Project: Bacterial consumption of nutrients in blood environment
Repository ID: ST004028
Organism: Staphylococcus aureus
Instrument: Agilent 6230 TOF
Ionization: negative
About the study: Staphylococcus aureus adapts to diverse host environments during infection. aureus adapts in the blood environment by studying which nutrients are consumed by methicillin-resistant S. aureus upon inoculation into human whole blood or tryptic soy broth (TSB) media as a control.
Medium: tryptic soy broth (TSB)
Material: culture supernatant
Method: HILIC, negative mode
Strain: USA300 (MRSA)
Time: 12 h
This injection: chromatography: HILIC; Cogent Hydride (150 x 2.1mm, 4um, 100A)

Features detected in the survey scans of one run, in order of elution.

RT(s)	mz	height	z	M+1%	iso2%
571	323.058	7.9e3	-	-	-
571	703.234	7.8e3	-	-	-
571	873.346	7.7e3	1	57	57
571	976.546	7.4e3	1	64	-
571	644.246	6.8e3	-	-	-
571	654.293	5.7e3	-	-	-
571	895.333	5.5e3	1	48	-
571	575.241	5.4e3	-	-	-
572	522.230	1.7e4	1	38	-
572	585.226	7.2e3	-	-	-
573	546.264	5.9e3	-	-	-
574	438.232	6.2e3	-	-	-
574	117.019	5.4e3	-	-	-
575	494.228	4.2e4	1	27	10
575	370.122	4.0e4	-	-	-
575	513.266	1.5e4	1	37	-
575	314.088	1.4e4	-	-	-
575	516.213	1.1e4	-	-	-
575	392.106	1.0e4	-	-	-
575	1159.094	6.8e3	1	41	-
575	491.237	6.0e3	-	-	-
575	354.101	5.3e3	-	-	-
576	324.115	2.2e4	-	-	-
576	490.240	2.1e4	-	-	-
576	382.106	6.5e3	-	-	-
576	464.216	6.0e3	-	-	-
577	387.112	1.6e4	-	-	-
577	581.218	1.2e4	-	-	-
577	433.118	1.1e4	-	-	-
577	377.084	1.1e4	-	-	-
577	455.101	6.9e3	-	-	-
577	598.247	5.9e3	-	-	-
577	495.293	5.7e3	-	-	-
578	579.207	9.4e3	-	-	-
578	468.178	5.4e3	-	-	-
579	1158.093	1.9e4	-	-	-
580	639.182	1.0e4	-	-	-
580	90.141	6.3e3	-	-	-
580	707.168	5.5e3	-	-	-
581	810.435	2.4e4	1	46	17
581	787.314	1.8e4	1	40	-
581	116.927	1.3e4	-	-	-
581	235.074	1.1e4	-	-	-
582	571.197	3.8e4	1	27	9
582	491.184	9.6e3	-	-	-
582	809.296	8.9e3	1	40	-
582	629.156	8.4e3	1	40	53
582	587.170	7.0e3	-	-	-
582	831.277	6.8e3	1	47	-
583	238.092	4.3e4	-	-	-
583	322.078	3.1e4	-	-	-
583	445.186	3.0e4	1	24	14
583	420.172	1.4e4	1	25	-
583	239.981	9.2e3	-	-	-
583	912.428	6.0e3	1	49	-
583	513.150	5.4e3	-	-	-
585	253.093	1.7e4	1	18	-
585	325.087	7.8e3	-	-	-
586	333.029	1.8e4	-	-	-
586	881.472	1.3e4	1	56	24
586	600.295	7.4e3	-	-	-
586	461.200	7.0e3	-	-	-
586	306.081	6.0e3	-	-	-
586	289.113	5.6e3	-	-	-
586	499.175	5.2e3	-	-	-
587	1135.552	1.2e4	1	69	61
587	207.087	1.1e4	-	-	-
587	343.160	8.7e3	-	-	-
587	555.132	5.3e3	-	-	-
588	447.001	5.3e3	-	-	-
588	1099.577	5.3e3	1	75	-
589	1145.582	7.7e3	1	62	-
589	90.140	7.1e3	-	-	-
589	366.137	5.3e3	-	-	-
589	334.032	5.3e3	-	-	-
590	473.202	2.1e4	-	-	-
591	349.101	3.7e4	-	-	-
591	495.284	7.2e3	1	40	-
592	323.133	1.2e4	-	-	-
592	755.356	1.2e4	1	41	-
594	350.101	9.0e3	-	-	-
594	251.089	6.0e3	-	-	-
595	474.204	7.4e3	-	-	-
595	555.258	6.9e3	-	-	-
596	614.227	5.8e3	1	41	-
597	548.195	3.3e4	1	22	11
597	570.177	9.9e3	1	37	-
597	385.134	8.3e3	-	-	-
597	372.110	6.9e3	-	-	-
598	430.192	5.5e3	-	-	-
599	137.006	5.4e3	-	-	-
599	668.304	5.4e3	1	52	-
600	273.075	4.3e4	1	15	30
600	475.194	1.8e4	1	35	-
600	452.250	1.5e4	1	25	-
600	329.146	1.4e4	-	-	-
600	300.092	1.3e4	-	-	-
600	142.928	1.1e4	-	-	-
600	365.128	1.1e4	-	-	-
600	307.113	1.1e4	-	-	-
600	283.102	7.8e3	-	-	-
602	316.947	7.6e3	-	-	-
602	438.233	5.4e3	-	-	-
603	363.143	1.1e4	1	31	-
603	65.999	8.5e3	-	-	-
604	136.862	4.0e4	-	-	-
604	573.317	1.2e4	-	-	-
604	321.127	6.7e3	-	-	-
604	111.869	6.5e3	-	-	-
604	390.129	6.4e3	-	-	-
604	1037.996	6.0e3	-	-	-
604	250.964	5.5e3	-	-	-
605	447.195	9.3e3	-	-	-
606	112.039	4.3e4	-	-	-
606	389.117	3.6e4	-	-	-
606	311.100	3.2e4	1	16	41
606	142.978	1.8e4	-	-	-
606	146.923	8.1e3	-	-	-
606	90.142	7.3e3	-	-	-
606	177.065	5.9e3	-	-	-
607	218.962	1.0e4	-	-	-
607	894.388	9.1e3	1	61	51
608	229.046	1.9e4	-	-	-
609	307.066	4.2e4	1	17	-
609	836.429	3.7e4	1	51	15
609	145.923	2.5e4	-	-	-
609	904.417	9.2e3	1	47	-
609	231.046	7.4e3	-	-	-
609	193.073	6.3e3	-	-	-
609	513.227	5.2e3	-	-	-
610	935.519	1.2e4	1	55	-
610	431.172	1.1e4	1	38	23
610	238.985	7.6e3	-	-	-
610	390.123	6.8e3	-	-	-
610	726.260	5.3e3	-	-	-
610	764.283	5.3e3	-	-	-
610	525.233	5.3e3	-	-	-
610	256.068	5.3e3	-	-	-
611	686.268	1.6e4	1	36	49
611	696.295	1.3e4	1	43	-
611	866.407	6.9e3	1	43	-
611	888.390	5.7e3	1	46	-
611	754.254	5.5e3	-	-	-
611	137.005	5.2e3	-	-	-
612	288.075	1.9e4	-	-	-
612	447.210	1.5e4	1	27	43
612	357.170	1.2e4	-	-	-
612	335.107	1.1e4	-	-	-
612	479.193	6.5e3	-	-	-
612	270.090	5.2e3	-	-	-
613	393.153	1.8e4	1	23	39
613	409.182	9.4e3	-	-	-
613	380.136	5.4e3	-	-	-
613	240.092	5.2e3	-	-	-
613	236.969	5.2e3	-	-	-
614	366.092	2.6e4	1	20	-
614	601.276	1.2e4	1	37	-
614	589.312	6.7e3	-	-	-
614	290.073	6.5e3	-	-	-
615	477.171	4.2e4	1	23	-
615	269.087	3.7e4	-	-	-
615	598.283	2.7e4	1	33	-
615	252.097	1.0e4	-	-	-
615	571.496	9.5e3	-	-	-
615	251.094	5.6e3	-	-	-
615	358.100	5.1e3	-	-	-
615	620.263	5.1e3	-	-	-
616	223.082	4.0e4	1	14	-
616	112.937	1.7e4	-	-	-
616	291.070	7.2e3	-	-	-
617	360.106	9.6e3	-	-	-
617	684.256	7.1e3	1	44	-
618	1165.809	7.9e3	1	71	67
618	864.396	5.7e3	1	48	-
619	1065.926	1.2e4	1	42	-
619	495.301	8.4e3	-	-	-
619	124.954	5.6e3	-	-	-
620	694.281	5.5e3	-	-	-
621	379.138	1.4e4	-	-	-
621	251.088	6.8e3	-	-	-
621	566.255	6.6e3	1	44	-
621	381.134	5.9e3	-	-	-
621	1055.875	5.6e3	-	-	-
621	509.042	5.5e3	-	-	-
622	115.920	1.5e4	-	-	-
622	327.069	1.2e4	1	24	-
622	349.126	1.1e4	-	-	-
622	211.970	5.3e3	-	-	-
623	353.010	9.7e3	-	-	-
623	355.006	6.5e3	-	-	-
623	574.321	5.3e3	-	-	-
624	92.927	2.4e4	-	-	-
624	94.924	1.6e4	-	-	-
624	463.183	1.6e4	1	26	-
624	431.024	9.5e3	-	-	-
624	133.923	8.5e3	-	-	-
624	137.967	7.9e3	-	-	-
624	248.038	7.9e3	-	-	-
624	211.968	5.4e3	-	-	-
625	286.949	3.5e4	1	15	16
